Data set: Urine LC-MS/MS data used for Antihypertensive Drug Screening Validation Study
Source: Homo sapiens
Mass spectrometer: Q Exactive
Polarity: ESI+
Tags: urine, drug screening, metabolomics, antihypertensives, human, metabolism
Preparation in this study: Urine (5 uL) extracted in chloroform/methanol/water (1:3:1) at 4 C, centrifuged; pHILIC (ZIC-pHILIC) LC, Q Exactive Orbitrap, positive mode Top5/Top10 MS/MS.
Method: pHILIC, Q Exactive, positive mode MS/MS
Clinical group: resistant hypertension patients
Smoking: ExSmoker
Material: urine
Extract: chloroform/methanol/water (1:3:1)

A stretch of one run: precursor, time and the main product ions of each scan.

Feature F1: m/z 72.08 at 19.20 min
+++ (above 50% of base peak): 72.0810. ++ (10-50%): 55.0547	57.0578. + (below 10%): 53.0385	56.0497.

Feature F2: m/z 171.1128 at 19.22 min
+++ (above 50% of base peak): 125.1076	171.1133. ++ (10-50%): 55.0543	72.0446	89.0707	108.0804	111.0919. + (below 10%): 57.0573	70.0655	72.0810	84.0809	154.0867.

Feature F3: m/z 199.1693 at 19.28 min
+++ (above 50% of base peak): 69.0700	111.1164. ++ (10-50%): 55.0544. + (below 10%): 53.0025	83.0851.

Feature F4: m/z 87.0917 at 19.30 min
+++ (above 50% of base peak): 70.0650. ++ (10-50%): 53.0390	87.0919. + (below 10%): 58.0655.

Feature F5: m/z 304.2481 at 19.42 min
+++ (above 50% of base peak): 69.0700	111.1164. ++ (10-50%): 55.0544	199.1684. + (below 10%): 53.0024	83.0858.

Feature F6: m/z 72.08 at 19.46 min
+++ (above 50% of base peak): 72.0810. ++ (10-50%): 55.0547	57.0578. + (below 10%): 56.0497.

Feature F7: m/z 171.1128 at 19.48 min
+++ (above 50% of base peak): 125.1075	171.1133. ++ (10-50%): 72.0444	84.0809	89.0707	111.0919. + (below 10%): 55.0546	57.0577	72.0804	83.0858	100.1115	108.0804.

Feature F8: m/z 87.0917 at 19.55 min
+++ (above 50% of base peak): 70.0650. ++ (10-50%): 53.0390	87.0919. + (below 10%): 58.0651.

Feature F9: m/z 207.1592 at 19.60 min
+++ (above 50% of base peak): 89.0595. ++ (10-50%): 55.0546	57.0700	133.0858. + (below 10%): 53.9943	192.9035.

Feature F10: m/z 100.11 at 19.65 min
+++ (above 50% of base peak): 100.1116. ++ (10-50%): 55.0545	72.0804	83.0858.

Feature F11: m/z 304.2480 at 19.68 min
+++ (above 50% of base peak): 69.0700	111.1164. ++ (10-50%): 55.0544	199.1680. + (below 10%): 53.0024	83.0852.

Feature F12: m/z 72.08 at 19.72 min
+++ (above 50% of base peak): 72.0810. ++ (10-50%): 55.0547	57.0575. + (below 10%): 53.0389	56.0498.

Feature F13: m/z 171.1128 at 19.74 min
+++ (above 50% of base peak): 125.1076	171.1131. ++ (10-50%): 57.0573	72.0446	89.0707	108.0805	111.0919. + (below 10%): 55.0543	72.0804	77.8797	83.0858	84.0810	98.0970	100.1125	104.9671	157.8103	162.9353.

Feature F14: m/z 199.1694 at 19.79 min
+++ (above 50% of base peak): 69.0700	111.1165. ++ (10-50%): 55.0544. + (below 10%): 53.0026	71.0491	83.0851.

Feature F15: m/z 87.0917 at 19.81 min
+++ (above 50% of base peak): 70.0650. ++ (10-50%): 53.0390	87.0918. + (below 10%): 58.0655.

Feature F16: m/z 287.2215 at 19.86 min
+++ (above 50% of base peak): 69.0700	111.1164. ++ (10-50%): 55.0547. + (below 10%): 53.0026	70.9578.

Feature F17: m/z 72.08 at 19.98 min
+++ (above 50% of base peak): 72.0810. ++ (10-50%): 55.0547	57.0574. + (below 10%): 56.0497	60.0359.

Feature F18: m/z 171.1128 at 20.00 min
+++ (above 50% of base peak): 125.1075	171.1132. ++ (10-50%): 72.0445	89.0707	111.0920. + (below 10%): 55.0547	56.0501	57.0578	72.0810	84.0810	100.1125	108.0815	114.0911.

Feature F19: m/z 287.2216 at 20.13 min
+++ (above 50% of base peak): 69.0700	111.1164. ++ (10-50%): 55.0543. + (below 10%): 53.0026	56.0772	71.0492	81.0551	97.9295	135.8589	216.8866.

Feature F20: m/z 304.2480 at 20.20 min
+++ (above 50% of base peak): 69.0700	111.1164. ++ (10-50%): 55.0544	199.1685. + (below 10%): 53.0025	71.0492	83.0853.

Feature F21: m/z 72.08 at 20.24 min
+++ (above 50% of base peak): 72.0810. ++ (10-50%): 55.0547	57.0578. + (below 10%): 51.9186	56.0497	65.9658.

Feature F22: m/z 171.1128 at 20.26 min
+++ (above 50% of base peak): 125.1076	171.1132. ++ (10-50%): 57.0573	72.0445	89.0707	108.0804	111.0919. + (below 10%): 55.0543	72.0810	83.0851	84.0809	110.0838.

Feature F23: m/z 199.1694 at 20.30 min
+++ (above 50% of base peak): 69.0700	111.1164. ++ (10-50%): 55.0548. + (below 10%): 53.0023	71.0492	74.0964	83.0858.

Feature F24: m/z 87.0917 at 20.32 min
+++ (above 50% of base peak): 70.0649. ++ (10-50%): 53.0389	87.0918. + (below 10%): 58.0655.

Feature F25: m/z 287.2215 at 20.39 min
+++ (above 50% of base peak): 69.0700	111.1164. ++ (10-50%): 55.0543. + (below 10%): 53.0026	83.0851	112.9769	125.1024	218.2227.

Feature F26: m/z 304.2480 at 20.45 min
+++ (above 50% of base peak): 69.0700	111.1164. ++ (10-50%): 55.0544	199.1685. + (below 10%): 53.0024	71.0492	83.0858.

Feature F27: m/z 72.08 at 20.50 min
+++ (above 50% of base peak): 72.0810. ++ (10-50%): 55.0547	57.0579. + (below 10%): 53.0389	56.0497.

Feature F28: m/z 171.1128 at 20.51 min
+++ (above 50% of base peak): 74.0964	125.1076	171.1132. ++ (10-50%): 72.0445	89.0707	108.0805	111.1164	114.0656. + (below 10%): 55.0547	57.0578	70.0649	72.0804	84.0810	100.1115	111.0920	113.1069	128.9529	154.0867.

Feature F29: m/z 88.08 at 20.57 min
+++ (above 50% of base peak): 70.0650. ++ (10-50%): 71.0492. + (below 10%): 53.0389	71.0685.

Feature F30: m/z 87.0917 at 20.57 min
+++ (above 50% of base peak): 70.0650. ++ (10-50%): 53.0390	87.0920. + (below 10%): 58.0655.

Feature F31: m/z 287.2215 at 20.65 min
+++ (above 50% of base peak): 69.0699	111.1174. ++ (10-50%): 55.0546. + (below 10%): 53.0026	83.0858	166.0487	255.1346.

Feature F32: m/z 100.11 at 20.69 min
+++ (above 50% of base peak): 100.1125. ++ (10-50%): 55.0544	72.0804. + (below 10%): 69.0334	83.0851.

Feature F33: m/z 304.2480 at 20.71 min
+++ (above 50% of base peak): 69.0700	111.1164. ++ (10-50%): 55.0547	199.1685. + (below 10%): 53.0024	83.0858.

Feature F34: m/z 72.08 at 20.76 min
+++ (above 50% of base peak): 72.0810. ++ (10-50%): 55.0547	57.0578.

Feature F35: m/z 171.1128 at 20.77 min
+++ (above 50% of base peak): 125.1077	171.1134. ++ (10-50%): 72.0446	111.0919. + (below 10%): 55.0547	57.0573	72.0804	83.0858	84.0809	89.0707	100.1115	108.0804	126.0903	143.1560	154.0849.

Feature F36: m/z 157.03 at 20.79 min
+++ (above 50% of base peak): 56.9652. ++ (10-50%): 70.0649	113.1068	116.0023. + (below 10%): 58.0651	96.0809	97.9911	100.8683.

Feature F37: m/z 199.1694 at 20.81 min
+++ (above 50% of base peak): 69.0700	111.1164. ++ (10-50%): 53.0027	55.0548. + (below 10%): 56.9651	71.0492	83.0851.

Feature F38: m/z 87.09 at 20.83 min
+++ (above 50% of base peak): 70.0649. ++ (10-50%): 53.0389	87.0919. + (below 10%): 58.0655.

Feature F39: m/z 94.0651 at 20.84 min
+++ (above 50% of base peak): 94.0649. ++ (10-50%): 74.0964. + (below 10%): 67.0544	72.0810	79.0418.

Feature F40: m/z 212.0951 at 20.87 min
+++ (above 50% of base peak): 212.0959. ++ (10-50%): 58.0652	72.0806	123.0109. + (below 10%): 53.0023	59.0496	70.0649	88.0755	90.0915	141.0211	168.0685.

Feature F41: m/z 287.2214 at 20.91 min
+++ (above 50% of base peak): 69.0700	111.1164. ++ (10-50%): 55.0543. + (below 10%): 53.0027	83.0851.

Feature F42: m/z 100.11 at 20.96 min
+++ (above 50% of base peak): 100.1126. ++ (10-50%): 55.0543	72.0811. + (below 10%): 58.0290	83.0851.

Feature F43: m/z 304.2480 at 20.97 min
+++ (above 50% of base peak): 69.0700	111.1164. ++ (10-50%): 55.0544	199.1685. + (below 10%): 53.0024	83.0858.

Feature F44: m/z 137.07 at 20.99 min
+++ (above 50% of base peak): 137.0713. ++ (10-50%): 94.0646	110.0597. + (below 10%): 60.0346	119.9144.

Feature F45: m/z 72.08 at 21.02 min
+++ (above 50% of base peak): 72.0810. ++ (10-50%): 55.0547	57.0578. + (below 10%): 56.0497.

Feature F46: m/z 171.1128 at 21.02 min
+++ (above 50% of base peak): 125.1077	171.1134. ++ (10-50%): 57.0573	72.0445. + (below 10%): 55.0547	72.0804	83.0851	84.0809	89.0707	100.1115	108.0805	110.0838	111.0919	114.0911	125.0719	154.0867.

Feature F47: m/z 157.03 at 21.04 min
+++ (above 50% of base peak): 56.9651. ++ (10-50%): 70.0649	113.1067	116.0023. + (below 10%): 72.0804	96.9406	97.9911	114.0911.

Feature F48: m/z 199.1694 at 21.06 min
+++ (above 50% of base peak): 69.0700	111.1164. ++ (10-50%): 55.0544. + (below 10%): 53.0026	83.0851.

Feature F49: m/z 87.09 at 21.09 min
+++ (above 50% of base peak): 70.0650. ++ (10-50%): 53.0390	87.0918. + (below 10%): 58.0655.

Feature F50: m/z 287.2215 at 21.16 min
+++ (above 50% of base peak): 69.0700	111.1164. ++ (10-50%): 55.0546. + (below 10%): 53.0026	56.9993	71.9900	153.8945.

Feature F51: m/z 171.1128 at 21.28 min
+++ (above 50% of base peak): 125.1076	171.1133. ++ (10-50%): 57.0573	72.0445	89.0707	108.0804. + (below 10%): 55.0547	72.0810	80.0491	83.0851	84.0809	100.1125	111.0919.

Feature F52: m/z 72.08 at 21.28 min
+++ (above 50% of base peak): 72.0810. ++ (10-50%): 55.0547	57.0579. + (below 10%): 53.0393	56.0497.

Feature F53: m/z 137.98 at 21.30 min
+++ (above 50% of base peak): 95.0688. ++ (10-50%): 80.0219	94.0649	96.9578.

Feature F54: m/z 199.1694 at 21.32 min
+++ (above 50% of base peak): 69.0699	111.1173. ++ (10-50%): 53.0026	55.0547. + (below 10%): 83.0851.

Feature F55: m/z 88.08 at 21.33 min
+++ (above 50% of base peak): 70.0650. ++ (10-50%): 71.0492. + (below 10%): 53.0389	71.0685.

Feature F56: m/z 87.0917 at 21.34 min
+++ (above 50% of base peak): 70.0655. ++ (10-50%): 53.0390	87.0919. + (below 10%): 58.0655.

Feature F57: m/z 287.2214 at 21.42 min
+++ (above 50% of base peak): 69.0700	111.1164. ++ (10-50%): 53.0027	55.0547. + (below 10%): 83.0858	264.0183	267.9890.

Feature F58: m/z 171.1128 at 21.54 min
+++ (above 50% of base peak): 125.1075	171.1131. ++ (10-50%): 72.0445	84.0809	108.0804. + (below 10%): 55.0546	57.0577	72.0810	83.0858	89.0707	111.0919	126.0916	154.0867	157.8873.

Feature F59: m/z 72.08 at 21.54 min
+++ (above 50% of base peak): 72.0810. ++ (10-50%): 55.0547	57.0578. + (below 10%): 56.0497.

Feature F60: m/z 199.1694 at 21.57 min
+++ (above 50% of base peak): 69.0700	111.1164. ++ (10-50%): 55.0547. + (below 10%): 53.0026	56.9650	83.0858.
